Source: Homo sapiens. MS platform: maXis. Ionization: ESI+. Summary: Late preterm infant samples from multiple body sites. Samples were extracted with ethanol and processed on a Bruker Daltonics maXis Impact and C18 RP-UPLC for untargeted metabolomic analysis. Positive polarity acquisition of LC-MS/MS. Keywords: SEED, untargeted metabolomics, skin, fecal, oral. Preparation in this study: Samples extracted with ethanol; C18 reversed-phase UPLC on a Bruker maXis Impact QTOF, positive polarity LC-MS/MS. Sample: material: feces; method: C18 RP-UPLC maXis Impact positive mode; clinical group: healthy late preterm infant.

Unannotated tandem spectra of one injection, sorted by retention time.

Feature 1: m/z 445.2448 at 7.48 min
443.3465|1.00, 445.2449|0.26, 389.1807|0.11, 315.1057|0.08, 179.0731|0.08, 259.0417|0.06, 333.1170|0.05, 390.1842|0.02, 343.1743|0.02, 371.1694|0.02, 287.1091|0.02, 177.0335|0.01, 316.1086|0.01, 277.0521|0.01

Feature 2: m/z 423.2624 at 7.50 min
180.9949|1.00, 152.9993|0.47, 162.9839|0.36, 199.0060|0.16, 134.9880|0.12, 181.9986|0.04, 237.0589|0.04, 154.0024|0.02, 163.9870|0.02, 255.0698|0.01, 311.1338|0.01, 182.9997|0.01, 171.0106|0.01, 106.9925|0.01

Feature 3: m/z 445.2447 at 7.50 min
443.3467|1.00, 445.2450|0.12, 389.1809|0.06, 315.1061|0.04, 179.0735|0.04, 259.0415|0.03, 333.1165|0.02

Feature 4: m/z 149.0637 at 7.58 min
105.0384|1.00, 95.0517|0.33, 77.0414|0.24, 106.0420|0.14, 149.0647|0.05

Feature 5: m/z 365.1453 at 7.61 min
365.1442|1.00, 105.0363|0.15, 283.0339|0.07, 215.0292|0.07, 251.0854|0.06, 243.0996|0.06, 333.1615|0.06, 362.7472|0.06, 159.0015|0.05, 149.0611|0.05, 335.1755|0.05, 337.2109|0.05, 79.0558|0.05, 233.0760|0.04

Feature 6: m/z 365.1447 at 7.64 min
365.1446|1.00, 105.0362|0.15, 207.0592|0.11, 337.2144|0.10, 283.0309|0.07, 149.0617|0.07, 150.9907|0.07, 251.0867|0.06, 362.2402|0.05, 321.2373|0.05, 335.1787|0.05, 93.0731|0.04, 109.1055|0.04, 116.9876|0.04

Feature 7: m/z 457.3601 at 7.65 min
457.3612|1.00, 335.1746|0.13, 455.3484|0.04, 207.1796|0.03, 229.1640|0.03, 333.1593|0.03, 233.1590|0.02, 336.1761|0.02, 189.1683|0.02, 351.1703|0.01, 247.1771|0.01, 149.0633|0.01, 437.3478|0.01, 354.1924|0.01

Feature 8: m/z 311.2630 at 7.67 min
149.0634|1.00, 105.0359|0.36, 311.2633|0.36, 150.9898|0.02, 212.9907|0.02

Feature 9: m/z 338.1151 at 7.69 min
338.1160|1.00, 193.1275|0.61, 165.0929|0.33, 191.0063|0.28, 159.0130|0.18, 164.9995|0.16, 132.9966|0.14, 179.1109|0.14, 189.0103|0.14, 205.0220|0.13, 167.0067|0.13, 163.0800|0.12, 176.9890|0.12, 95.0896|0.12

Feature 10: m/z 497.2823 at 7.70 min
497.2818|1.00, 441.2167|0.12, 395.2104|0.04, 442.2230|0.03, 367.1436|0.03, 367.2173|0.02, 133.0898|0.01, 293.1431|0.01, 423.2093|0.01, 315.2069|0.01, 385.1572|0.01, 396.2143|0.01, 385.1865|0.01, 140.0723|0.01

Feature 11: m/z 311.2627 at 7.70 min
149.0631|1.00, 105.0353|0.38, 311.2635|0.19, 303.1909|0.05, 212.9878|0.04, 135.1196|0.03, 95.0880|0.03, 109.1033|0.03, 83.0899|0.03, 179.1474|0.02, 121.1034|0.02

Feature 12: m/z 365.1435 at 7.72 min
365.1438|1.00, 317.1867|0.31, 335.1956|0.28, 319.1622|0.20, 299.1372|0.18, 337.1756|0.14, 301.1507|0.11, 318.1894|0.09, 336.2003|0.06, 281.1220|0.06, 174.9928|0.05, 300.1374|0.05, 279.1117|0.04, 297.1217|0.04

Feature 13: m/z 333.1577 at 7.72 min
333.1589|1.00, 149.0631|0.93, 331.1430|0.46, 329.1267|0.36, 105.0360|0.33, 165.0029|0.21, 281.1032|0.19, 213.0379|0.17, 134.9921|0.17, 149.0081|0.16, 255.0765|0.15, 153.0039|0.14, 227.0566|0.14, 151.0234|0.13

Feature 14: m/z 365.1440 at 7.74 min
365.1442|1.00, 319.1619|0.24, 335.1949|0.20, 299.1377|0.18, 317.1846|0.17, 301.1491|0.13, 297.1206|0.10, 337.1750|0.07, 243.1065|0.07, 174.9939|0.05, 189.0093|0.05, 116.9744|0.05, 141.0017|0.05, 89.0261|0.04

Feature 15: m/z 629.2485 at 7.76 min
629.2486|1.00, 409.1350|0.29, 261.1156|0.29, 507.2095|0.14, 337.1109|0.10, 410.1371|0.07, 335.1962|0.06, 262.1182|0.04, 317.1861|0.04, 133.0889|0.03, 163.0784|0.03, 508.2168|0.02, 287.0954|0.02, 177.1157|0.02

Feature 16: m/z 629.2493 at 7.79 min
629.2491|1.00, 261.1158|0.32, 409.1327|0.32, 337.1122|0.19, 410.1399|0.11, 507.2087|0.10, 133.0889|0.08, 177.1153|0.06, 89.0617|0.05, 325.2041|0.05, 335.1953|0.04, 287.0921|0.04, 163.0784|0.03, 317.1865|0.03

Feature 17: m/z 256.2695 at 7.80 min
256.2704|1.00, 164.9881|0.79, 188.0053|0.46, 116.9663|0.20, 134.9779|0.17, 146.9768|0.12, 166.9875|0.10, 113.9654|0.09, 190.0039|0.08, 165.9895|0.08, 102.9497|0.07, 158.9848|0.07, 88.0785|0.06, 139.9825|0.05

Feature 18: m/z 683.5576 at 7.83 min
353.2740|1.00, 350.2661|0.31, 354.2772|0.21, 231.1486|0.15, 350.7679|0.13, 403.2224|0.04, 351.2687|0.04, 112.0308|0.04, 355.2800|0.02, 223.0536|0.02, 358.2520|0.02, 387.2499|0.02, 239.2421|0.02, 121.0359|0.01

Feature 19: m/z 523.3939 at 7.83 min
403.2224|1.00, 239.0263|0.37, 347.1949|0.28, 164.9877|0.28, 404.2251|0.23, 313.2805|0.16, 239.2416|0.15, 221.0159|0.13, 329.1853|0.13, 477.2619|0.13, 385.2119|0.12, 459.2495|0.11, 405.2220|0.09, 241.0275|0.09

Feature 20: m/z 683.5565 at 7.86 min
353.2735|1.00, 350.2654|0.30, 354.2769|0.21, 231.1483|0.15, 350.7669|0.13, 112.0307|0.04, 403.2220|0.04, 351.2683|0.04, 355.2795|0.03, 223.0535|0.03, 387.2495|0.02, 358.2513|0.02, 239.2422|0.02, 477.2600|0.01

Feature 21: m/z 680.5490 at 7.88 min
353.2735|1.00, 350.2654|0.43, 231.1480|0.21, 350.7674|0.20, 354.2767|0.15, 112.0305|0.06, 351.2684|0.05, 365.1438|0.04, 223.0536|0.03, 677.4928|0.03, 387.2495|0.03, 121.0358|0.02, 337.1120|0.02, 331.2232|0.01

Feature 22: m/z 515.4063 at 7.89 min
231.1474|1.00, 112.0303|0.88, 515.4011|0.81, 350.2655|0.80, 223.0540|0.60, 331.2218|0.47, 350.7664|0.38, 387.2496|0.35, 121.0360|0.32, 105.0355|0.23, 283.0307|0.21, 313.2126|0.20, 149.0156|0.17, 131.0058|0.10

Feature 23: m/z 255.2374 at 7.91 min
164.9882|1.00, 188.0044|0.37, 134.9760|0.22, 116.9669|0.21, 135.1208|0.14, 146.9791|0.12, 165.9926|0.12, 131.9771|0.09, 118.9709|0.08, 121.1045|0.08, 107.0883|0.08, 95.0872|0.07, 166.9867|0.07, 157.9916|0.07

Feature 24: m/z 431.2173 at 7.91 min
192.9834|1.00, 164.9881|0.99, 347.1953|0.46, 148.9927|0.38, 329.1857|0.35, 327.1709|0.20, 365.2065|0.17, 225.0783|0.16, 313.2780|0.15, 151.0789|0.14, 146.9772|0.13, 428.3530|0.12, 311.3000|0.12, 179.0735|0.11

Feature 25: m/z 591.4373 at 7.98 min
411.3708|1.00, 412.3744|0.32, 589.4402|0.13, 413.3776|0.05, 429.3812|0.04, 430.3851|0.01, 393.3609|0.01, 591.4434|0.01

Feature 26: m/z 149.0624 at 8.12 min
105.0361|1.00, 95.0503|0.41, 77.0405|0.25, 149.0616|0.20, 106.0426|0.13, 91.0554|0.05

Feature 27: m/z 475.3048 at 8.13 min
307.1148|1.00, 363.1779|0.88, 251.0513|0.81, 364.1826|0.19, 308.1187|0.16, 139.0050|0.10, 252.0540|0.09, 419.2431|0.08, 185.0119|0.07, 147.1200|0.06, 157.0163|0.05, 269.0616|0.04, 213.0073|0.04, 473.3554|0.04

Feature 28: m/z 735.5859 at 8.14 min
379.2869|1.00, 184.0764|0.27, 380.2910|0.23, 376.2794|0.17, 376.7828|0.07, 385.1878|0.05, 355.1974|0.05, 381.2933|0.04, 365.1411|0.04, 411.2260|0.03, 244.1551|0.03, 337.1169|0.03, 377.2838|0.02, 733.4716|0.02

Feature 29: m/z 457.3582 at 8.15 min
457.3589|1.00, 355.1978|0.10, 356.2046|0.03, 335.1753|0.02, 353.1824|0.02, 337.1910|0.02, 455.3583|0.02, 140.0692|0.02, 149.0610|0.01, 421.3553|0.01, 439.3574|0.01, 164.9885|0.01, 437.3396|0.01, 119.0885|0.01

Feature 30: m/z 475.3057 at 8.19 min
363.1783|1.00, 251.0506|0.92, 307.1154|0.79, 364.1810|0.21, 308.1151|0.16, 419.2420|0.15, 252.0547|0.13, 147.1196|0.07, 139.0048|0.06, 365.1896|0.06, 182.9547|0.05, 473.3420|0.04, 420.2451|0.04, 184.9558|0.04

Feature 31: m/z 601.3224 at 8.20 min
601.3223|1.00, 315.1032|0.36, 545.2581|0.17, 527.2463|0.15, 259.0392|0.14, 471.1850|0.11, 179.0713|0.10, 499.2518|0.09, 316.1051|0.06, 501.2681|0.05, 599.4568|0.04, 546.2624|0.04, 443.1891|0.03, 528.2482|0.03

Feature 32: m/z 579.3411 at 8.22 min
263.0002|1.00, 180.9932|0.45, 235.0049|0.31, 244.9895|0.18, 319.0645|0.14, 237.0570|0.10, 264.0032|0.10, 199.0043|0.09, 219.0095|0.08, 162.9827|0.08, 216.9940|0.08, 449.2018|0.07, 152.9971|0.07, 375.1274|0.06

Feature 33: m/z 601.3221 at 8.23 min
601.3224|1.00, 315.1031|0.37, 527.2471|0.16, 259.0386|0.16, 545.2587|0.16, 179.0715|0.13, 499.2520|0.11, 471.1843|0.09, 316.1053|0.06, 501.2661|0.05, 546.2625|0.04, 528.2502|0.04, 443.1887|0.03, 177.0323|0.03

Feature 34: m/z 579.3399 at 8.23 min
263.0003|1.00, 180.9933|0.48, 235.0043|0.35, 244.9890|0.19, 319.0641|0.15, 237.0569|0.09, 264.0024|0.09, 219.0096|0.08, 199.0051|0.08, 449.2009|0.07, 216.9937|0.07, 162.9825|0.07, 152.9981|0.06, 393.1378|0.05

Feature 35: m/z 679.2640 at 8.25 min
365.1429|1.00, 337.1111|0.41, 366.1466|0.19, 338.1155|0.09, 367.1512|0.05, 101.0723|0.03, 262.9998|0.02, 677.4782|0.02, 521.1339|0.02, 335.1725|0.01, 243.1019|0.01, 339.1161|0.01, 677.4222|0.01

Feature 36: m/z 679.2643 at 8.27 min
365.1421|1.00, 337.1111|0.52, 366.1457|0.25, 338.1130|0.10, 367.1508|0.03, 101.0714|0.02, 263.0016|0.02, 365.0532|0.02, 677.4437|0.01, 339.1178|0.01, 362.1893|0.01, 679.2661|0.01, 521.1392|0.01, 383.0674|0.01

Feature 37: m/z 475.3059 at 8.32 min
363.1792|1.00, 307.1148|0.92, 251.0500|0.89, 364.1832|0.22, 308.1185|0.21, 419.2402|0.13, 252.0529|0.07, 473.3261|0.07, 472.3780|0.06, 472.3454|0.05, 365.1855|0.05, 309.1214|0.04

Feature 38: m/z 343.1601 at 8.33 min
105.0352|1.00, 163.0785|0.93, 164.0813|0.11, 106.0388|0.10, 149.0635|0.05, 283.0357|0.03, 239.0050|0.03, 164.9864|0.02

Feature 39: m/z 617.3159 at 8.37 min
617.3160|1.00, 540.0127|0.92, 477.9961|0.34, 558.0259|0.33, 315.1016|0.28, 269.1410|0.24, 476.0029|0.17, 455.9934|0.16, 415.9791|0.16, 389.1778|0.13, 393.9785|0.13, 561.2525|0.13, 259.0404|0.11, 413.9829|0.10

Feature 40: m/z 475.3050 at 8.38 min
363.1782|1.00, 307.1152|0.95, 251.0516|0.79, 364.1819|0.23, 308.1185|0.22, 419.2456|0.12, 252.0546|0.08, 185.0116|0.06, 473.3434|0.04, 140.0665|0.04, 139.0028|0.04

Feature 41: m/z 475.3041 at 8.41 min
363.1780|1.00, 307.1134|0.91, 251.0508|0.76, 308.1190|0.18, 364.1819|0.18, 252.0512|0.09, 419.2407|0.07, 472.3769|0.05, 147.1178|0.05, 473.3425|0.03, 307.0585|0.03, 283.2669|0.03, 365.1849|0.03, 135.1188|0.03

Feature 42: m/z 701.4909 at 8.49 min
701.4902|1.00, 387.2018|0.04, 365.1464|0.03, 699.4946|0.03, 341.3094|0.02, 371.2293|0.02, 310.2883|0.02, 309.2872|0.02, 337.1109|0.02, 698.5037|0.02, 365.0508|0.01, 311.2872|0.01, 184.0764|0.01, 365.3076|0.01

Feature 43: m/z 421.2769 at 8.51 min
180.9923|1.00, 155.0103|0.45, 152.9972|0.28, 162.9818|0.23, 355.1956|0.23, 98.9855|0.16, 199.0020|0.14, 251.0491|0.13, 337.1810|0.10, 109.1021|0.08, 95.0860|0.08, 134.9855|0.08, 237.0556|0.07, 85.1009|0.06

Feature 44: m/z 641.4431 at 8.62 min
641.4457|1.00, 325.2045|0.07, 337.1121|0.05, 157.1070|0.04, 447.2985|0.04, 117.0924|0.03, 389.2550|0.03, 371.2453|0.02, 233.1790|0.02, 175.1373|0.02, 563.3773|0.02, 283.2670|0.02, 638.4299|0.02, 639.4464|0.02

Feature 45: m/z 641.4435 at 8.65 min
641.4446|1.00, 325.2025|0.08, 337.1106|0.08, 117.0933|0.04, 303.1466|0.03, 115.0771|0.03, 175.1340|0.03, 563.3823|0.03, 621.4294|0.03, 639.4162|0.02, 505.3383|0.02, 157.1215|0.02, 363.2104|0.02, 622.4226|0.02

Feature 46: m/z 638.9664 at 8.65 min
325.2027|1.00, 337.1093|0.91, 175.1375|0.38, 447.2989|0.38, 505.3441|0.29, 117.0942|0.28, 331.2112|0.27, 115.0772|0.24, 389.2623|0.24, 283.2694|0.22

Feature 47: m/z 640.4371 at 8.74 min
640.4373|1.00, 337.1094|0.09, 325.1991|0.09, 115.0770|0.07, 311.2981|0.04, 637.3511|0.04, 638.4164|0.04

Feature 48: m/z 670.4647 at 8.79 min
670.4666|1.00, 447.3006|0.05, 389.2582|0.03, 117.0957|0.03, 175.1357|0.03, 563.3791|0.02, 505.3453|0.02, 186.1280|0.02, 157.1055|0.01, 390.2641|0.01, 621.4297|0.01, 668.5197|0.01, 331.2176|0.01, 371.2477|0.01

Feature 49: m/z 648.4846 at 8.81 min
337.1108|1.00, 117.0938|0.18, 338.1131|0.16, 175.1357|0.12, 115.0773|0.11, 108.0885|0.10, 87.0456|0.09, 157.1243|0.08, 99.0819|0.05, 137.1089|0.03, 233.1796|0.03, 278.9915|0.03, 166.1281|0.03, 645.4969|0.03

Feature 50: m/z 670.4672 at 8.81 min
670.4657|1.00, 117.0929|0.04, 389.2580|0.02, 407.2162|0.02, 447.3026|0.02, 175.1340|0.02, 563.3868|0.02, 186.1282|0.02, 621.4194|0.02, 365.1364|0.01, 233.1780|0.01, 505.3355|0.01, 331.2146|0.01, 99.0799|0.01

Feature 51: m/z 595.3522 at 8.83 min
595.3536|1.00, 593.3376|0.49, 537.2720|0.13, 539.2854|0.10, 540.2867|0.04, 538.2802|0.04, 95.0879|0.02, 481.2155|0.02

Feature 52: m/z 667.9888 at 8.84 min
117.0923|1.00, 389.2589|0.48, 505.3387|0.46, 175.1355|0.42, 233.1777|0.39, 157.1053|0.37, 447.2927|0.35, 603.4213|0.21, 115.0799|0.19, 448.2989|0.19, 186.1270|0.18, 215.1491|0.18, 331.2140|0.16, 291.2183|0.16

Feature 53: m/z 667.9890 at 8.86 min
389.2533|1.00, 447.2986|0.84, 186.1266|0.59, 407.2140|0.55, 175.1362|0.55, 115.0766|0.54, 117.0925|0.47, 665.5071|0.47, 665.3971|0.46, 365.1408|0.44, 563.3853|0.42, 278.9968|0.41, 283.2708|0.41, 621.4280|0.39

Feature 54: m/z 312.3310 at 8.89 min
149.0616|1.00, 312.3300|0.58, 105.0352|0.39, 88.0758|0.06, 150.0647|0.04

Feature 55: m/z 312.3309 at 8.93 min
149.0623|1.00, 105.0351|0.38, 312.3298|0.29, 150.0631|0.05, 95.0511|0.03, 310.3132|0.03, 116.9729|0.03

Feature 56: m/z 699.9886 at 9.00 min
699.9882|1.00, 389.2555|0.04, 505.3409|0.04, 447.3008|0.03, 186.1270|0.03, 117.0909|0.03, 679.4709|0.03, 698.4808|0.03, 563.3804|0.03, 175.1371|0.03, 157.1082|0.02, 157.1209|0.02, 621.4266|0.02, 331.2149|0.02

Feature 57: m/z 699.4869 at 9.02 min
699.4859|1.00, 447.2987|0.04, 389.2548|0.04, 175.1357|0.04, 505.3440|0.03, 117.0924|0.03, 563.3829|0.02, 331.2144|0.02, 679.4628|0.02, 621.4250|0.01, 184.0752|0.01, 157.1048|0.01, 186.1256|0.01, 233.1789|0.01

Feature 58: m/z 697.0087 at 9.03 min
117.0923|1.00, 175.1367|0.83, 447.3048|0.65, 563.3806|0.56, 505.3383|0.50, 233.1771|0.49, 389.2584|0.48, 621.4263|0.39, 679.4730|0.37, 157.1049|0.32, 331.2122|0.27, 186.1268|0.27, 99.0835|0.27, 564.3846|0.23

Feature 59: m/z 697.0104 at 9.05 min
447.2992|1.00, 117.0922|0.94, 389.2593|0.94, 175.1345|0.87, 505.3388|0.82, 157.1061|0.70, 621.4247|0.68, 563.3770|0.59, 115.0766|0.53, 99.0816|0.52, 331.2195|0.52, 233.1747|0.42, 679.4631|0.38, 186.1271|0.33

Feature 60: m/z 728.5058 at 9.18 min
728.5067|1.00, 184.0753|0.06, 724.9748|0.05, 389.2575|0.04, 505.3421|0.04, 175.1354|0.04, 447.3013|0.03, 117.0910|0.03, 725.4784|0.03, 563.3817|0.03, 157.1056|0.02, 621.4205|0.02, 679.4661|0.02, 186.1267|0.02

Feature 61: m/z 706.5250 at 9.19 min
365.1409|1.00, 117.0922|0.30, 175.1344|0.27, 108.0881|0.23, 366.1432|0.22, 157.1239|0.15, 115.0770|0.15, 87.0449|0.14, 233.1783|0.12, 703.4679|0.11, 702.9655|0.11, 651.3546|0.08, 184.0760|0.07, 337.1111|0.07

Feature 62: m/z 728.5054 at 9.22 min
728.5076|1.00, 505.3395|0.04, 117.0929|0.03, 447.2998|0.03, 184.0751|0.03, 389.2558|0.03, 175.1350|0.03, 563.3837|0.03, 679.4670|0.02, 621.4250|0.02, 157.1057|0.02, 337.1080|0.01, 186.1272|0.01, 233.1783|0.01

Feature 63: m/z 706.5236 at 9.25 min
365.1401|1.00, 175.1354|0.27, 115.0776|0.24, 117.0929|0.23, 337.1087|0.20, 366.1425|0.19, 108.0865|0.19, 87.0453|0.18, 157.1245|0.16, 651.3434|0.14, 99.0810|0.10, 233.1786|0.09, 367.2717|0.07, 137.1069|0.06

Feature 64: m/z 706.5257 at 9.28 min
365.1406|1.00, 117.0926|0.19, 366.1431|0.17, 175.1352|0.16, 337.1080|0.12, 87.0454|0.12, 115.0770|0.10, 99.0823|0.09, 651.3391|0.08, 157.1227|0.07, 108.0872|0.06, 315.0369|0.05, 137.1090|0.04, 297.0282|0.04

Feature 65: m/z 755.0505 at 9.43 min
505.3403|1.00, 117.0917|0.93, 389.2539|0.84, 447.2951|0.81, 175.1349|0.81, 563.3801|0.66, 679.4656|0.64, 157.1057|0.56, 621.4246|0.56, 186.1263|0.51, 233.1774|0.49, 737.5095|0.42, 157.1233|0.40, 115.0764|0.34

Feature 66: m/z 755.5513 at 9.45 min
505.3399|1.00, 117.0933|0.94, 175.1353|0.91, 447.2960|0.88, 563.3806|0.83, 389.2562|0.61, 679.4655|0.58, 621.4272|0.54, 184.0764|0.52, 186.1264|0.50, 737.5132|0.48, 115.0760|0.45, 157.1048|0.44, 157.1223|0.41

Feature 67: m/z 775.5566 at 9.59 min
175.1340|1.00, 117.0924|0.98, 447.2972|0.84, 505.3382|0.76, 389.2547|0.76, 621.4221|0.69, 563.3829|0.58, 679.4644|0.48, 186.1256|0.44, 233.1768|0.43, 737.5135|0.36, 157.1244|0.35, 331.2137|0.33, 313.2022|0.29

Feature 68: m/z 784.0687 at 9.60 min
447.2981|1.00, 184.0756|0.95, 175.1352|0.89, 117.0921|0.85, 563.3790|0.79, 505.3369|0.72, 679.4675|0.62, 389.2568|0.57, 621.4216|0.57, 186.1263|0.53, 233.1768|0.45, 157.1231|0.38, 157.1083|0.37, 737.5067|0.36

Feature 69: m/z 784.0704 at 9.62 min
505.3394|1.00, 117.0915|0.92, 447.2965|0.88, 621.4229|0.78, 563.3803|0.76, 389.2530|0.70, 175.1340|0.68, 186.1265|0.66, 233.1784|0.55, 184.0751|0.48, 679.4677|0.40, 157.1065|0.35, 737.5096|0.35, 115.0764|0.34

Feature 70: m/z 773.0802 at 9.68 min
771.5270|1.00, 117.0916|0.86, 115.0761|0.61, 175.1342|0.60, 447.2992|0.59, 621.4244|0.53, 389.2542|0.47, 563.3828|0.44, 505.3377|0.42, 737.5105|0.35, 679.4706|0.32, 445.2811|0.30, 157.1238|0.28, 157.1065|0.25

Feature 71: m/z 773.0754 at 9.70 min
771.5229|1.00, 117.0929|0.20, 175.1353|0.17, 447.2955|0.15, 389.2548|0.15, 505.3376|0.14, 115.0757|0.14, 563.3832|0.12, 621.4257|0.09, 679.4689|0.09, 233.1765|0.08, 387.2358|0.08, 445.2822|0.08, 561.3654|0.07

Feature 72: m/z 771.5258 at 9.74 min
771.5239|1.00, 115.0765|0.09, 117.0903|0.08, 737.5109|0.06, 505.3361|0.06, 157.1053|0.05, 184.0730|0.05, 621.4182|0.05, 365.1386|0.05, 389.2530|0.05, 445.2885|0.04, 87.0459|0.04, 337.1038|0.04, 175.1332|0.04

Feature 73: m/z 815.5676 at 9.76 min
815.5685|1.00, 447.2972|0.09, 389.2533|0.06, 621.4197|0.06, 505.3415|0.05, 117.0911|0.05, 563.3841|0.05, 186.1265|0.04, 175.1349|0.04, 184.0771|0.03, 337.1064|0.03, 795.5496|0.03, 737.5153|0.02, 680.4755|0.02

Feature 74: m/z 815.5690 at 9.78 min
815.5694|1.00, 447.2971|0.05, 563.3793|0.05, 505.3401|0.04, 621.4235|0.04, 679.4659|0.03, 389.2545|0.03, 117.0941|0.03, 737.5054|0.02, 175.1371|0.02, 184.0755|0.02, 331.2108|0.02, 157.1237|0.02, 795.5549|0.02

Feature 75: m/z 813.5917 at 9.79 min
447.2967|1.00, 389.2536|0.94, 505.3379|0.90, 117.0910|0.85, 621.4252|0.73, 563.3793|0.67, 175.1346|0.65, 679.4675|0.62, 186.1255|0.58, 737.5053|0.47, 233.1770|0.46, 795.5451|0.41, 337.1080|0.35, 184.0749|0.34

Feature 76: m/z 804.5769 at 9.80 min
117.0922|1.00, 505.3386|0.85, 563.3800|0.76, 175.1343|0.74, 389.2553|0.73, 447.2949|0.67, 679.4654|0.61, 233.1783|0.57, 621.4261|0.56, 115.0761|0.47, 157.1235|0.41, 795.5532|0.31, 737.5044|0.30, 186.1257|0.29

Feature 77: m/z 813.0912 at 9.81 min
505.3379|1.00, 447.2975|1.00, 175.1344|0.88, 563.3807|0.86, 621.4205|0.82, 117.0928|0.80, 679.4686|0.73, 186.1258|0.71, 389.2533|0.69, 157.1232|0.58, 737.5082|0.56, 795.5543|0.46, 157.1054|0.42, 564.3854|0.41

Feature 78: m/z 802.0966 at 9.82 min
117.0918|1.00, 447.2966|1.00, 175.1344|0.82, 505.3386|0.82, 563.3798|0.78, 389.2554|0.72, 621.4226|0.70, 679.4644|0.60, 115.0760|0.56, 737.5087|0.52, 157.1235|0.50, 233.1777|0.41, 795.5516|0.36, 157.1053|0.35

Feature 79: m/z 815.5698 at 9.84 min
815.5690|1.00, 505.3387|0.05, 621.4255|0.05, 447.2979|0.05, 563.3789|0.05, 175.1351|0.04, 679.4662|0.03, 389.2540|0.03, 117.0915|0.03, 737.5058|0.03, 157.1054|0.02, 157.1245|0.02, 186.1254|0.02, 795.5474|0.02

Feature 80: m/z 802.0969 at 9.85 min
117.0916|1.00, 447.2963|0.96, 175.1348|0.89, 621.4240|0.81, 505.3385|0.77, 389.2558|0.76, 563.3823|0.73, 679.4666|0.64, 800.5458|0.59, 737.5107|0.57, 115.0761|0.56, 157.1236|0.51, 233.1778|0.48, 99.0813|0.44

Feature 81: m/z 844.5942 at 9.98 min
844.5895|1.00, 621.4225|0.07, 447.2992|0.06, 563.3785|0.05, 389.2539|0.05, 679.4727|0.04, 157.1227|0.04, 505.3367|0.04, 233.1759|0.04, 117.0907|0.04, 175.1351|0.04, 186.1254|0.04, 337.1102|0.03, 795.5502|0.03

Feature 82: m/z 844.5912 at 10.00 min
844.5903|1.00, 117.0911|0.06, 505.3381|0.05, 447.2968|0.05, 389.2565|0.05, 679.4698|0.05, 186.1264|0.04, 563.3796|0.04, 175.1343|0.04, 157.1084|0.04, 233.1755|0.04, 621.4238|0.03, 795.5610|0.02, 622.4260|0.02

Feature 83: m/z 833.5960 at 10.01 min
117.0925|1.00, 447.2952|0.68, 175.1354|0.64, 563.3806|0.60, 505.3379|0.58, 621.4266|0.56, 115.0753|0.56, 389.2546|0.48, 679.4639|0.48, 186.1268|0.42, 737.5093|0.34, 157.1256|0.33, 233.1783|0.33, 795.5452|0.27

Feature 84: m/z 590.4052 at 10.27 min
590.4047|1.00, 203.0948|0.08, 174.0749|0.06, 389.2518|0.05, 249.0634|0.05, 447.2928|0.05, 307.1032|0.04, 175.0722|0.04, 563.3848|0.04, 505.3319|0.04, 209.0317|0.04, 232.1157|0.03, 155.0797|0.03, 251.0606|0.03

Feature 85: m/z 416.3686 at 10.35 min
151.0768|1.00, 150.0696|0.29, 191.1075|0.19, 416.3677|0.19, 152.0835|0.16, 149.0621|0.08, 205.1225|0.07, 164.0852|0.06

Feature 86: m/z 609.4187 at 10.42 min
609.4179|1.00, 447.2966|0.08, 203.0942|0.06, 174.0754|0.06, 261.1348|0.05, 249.0663|0.05, 563.3826|0.05, 232.1132|0.05, 389.2496|0.05, 505.3399|0.04, 409.2726|0.04, 365.1470|0.04, 117.0907|0.04, 175.1369|0.03

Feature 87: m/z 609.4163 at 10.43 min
609.4180|1.00, 389.2560|0.08, 174.0746|0.07, 203.0961|0.06, 232.1175|0.05, 447.2961|0.05, 117.0938|0.05, 249.0623|0.05, 563.3780|0.05, 261.1333|0.05, 496.3354|0.04, 505.3330|0.04, 99.0815|0.03, 247.0468|0.03

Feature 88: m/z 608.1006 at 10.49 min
174.0731|1.00, 232.1171|0.78, 203.0951|0.61, 117.0932|0.55, 563.3795|0.55, 249.0627|0.52, 447.3022|0.51, 261.1389|0.50, 155.0808|0.49, 505.3400|0.42, 409.7724|0.42, 290.1617|0.36, 175.1334|0.36, 423.1931|0.35

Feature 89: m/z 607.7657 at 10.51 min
174.0744|1.00, 203.0943|0.72, 389.2515|0.56, 175.1344|0.55, 117.0918|0.51, 290.1554|0.47, 447.2975|0.46, 505.3318|0.45, 563.3793|0.41, 249.0612|0.40, 251.0580|0.40, 155.0793|0.35, 154.0576|0.33, 380.2534|0.30

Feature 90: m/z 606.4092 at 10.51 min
232.1166|1.00, 174.0728|0.84, 389.2552|0.67, 447.2951|0.67, 496.3341|0.66, 313.2024|0.60, 505.3394|0.57, 203.0959|0.39, 380.2506|0.39, 467.3150|0.39, 563.3798|0.35, 261.1364|0.30, 117.0912|0.29, 209.0303|0.28

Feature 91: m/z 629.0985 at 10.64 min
629.0977|1.00, 505.3332|0.10, 447.2961|0.08, 563.3821|0.06, 389.2547|0.05, 621.4218|0.05, 203.0959|0.05, 174.0737|0.05, 467.3057|0.04, 313.2042|0.04, 365.1451|0.04, 351.2334|0.04, 380.2473|0.04, 409.2748|0.04
